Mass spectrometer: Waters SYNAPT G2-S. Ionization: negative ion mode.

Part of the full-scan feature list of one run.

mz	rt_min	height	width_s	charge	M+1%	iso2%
337.079	1.33	1.9e3	7	-	-	-
232.028	1.33	1.8e3	8	-	-	-
135.031	1.33	8.7e2	7	-	-	-
657.101	1.33	8.6e2	6	-	-	-
179.035	1.33	7.5e2	7	-	-	-
249.098	1.33	7.4e2	3	-	-	-
381.049	1.33	5.7e2	4	-	-	-
205.071	1.33	4.4e2	5	-	-	-
283.069	1.35	4.4e3	3	-	-	-
275.023	1.35	3.9e3	4	-	-	-
147.066	1.35	1.8e3	6	-	-	-
651.098	1.35	1.6e3	3	-	-	-
129.055	1.35	8.2e2	4	-	-	-
212.024	1.35	7.5e2	5	-	-	-
244.083	1.35	3.6e2	7	-	-	-
186.077	1.37	4.8e3	6	1	11	-
280.086	1.37	2.9e3	4	-	-	-
402.073	1.37	1.8e3	3	-	-	-
142.087	1.37	1.8e3	5	-	-	-
114.092	1.37	1.1e3	5	-	-	-
254.991	1.37	9.1e2	11	-	-	-
248.970	1.37	8.0e2	8	-	-	-
273.062	1.37	7.9e2	4	-	-	-
343.916	1.37	7.3e2	20	-	-	-
154.014	1.37	6.1e2	5	-	-	-
110.024	1.37	5.5e2	5	-	-	-
475.112	1.37	4.4e2	4	-	-	-
512.069	1.39	1.3e3	13	-	-	-
192.981	1.39	1.2e3	5	-	-	-
331.162	1.39	9.0e2	4	-	-	-
458.062	1.39	7.8e2	14	-	-	-
169.014	1.39	6.9e2	4	-	-	-
248.059	1.39	4.6e2	4	-	-	-
230.013	1.40	3.1e3	4	-	-	-
155.034	1.40	2.0e3	4	-	-	-
213.088	1.40	1.6e3	4	-	-	-
193.035	1.40	1.6e3	9	-	-	-
281.089	1.40	1.4e3	4	-	-	-
269.126	1.40	1.2e3	5	-	-	-
341.049	1.40	1.2e3	3	-	-	-
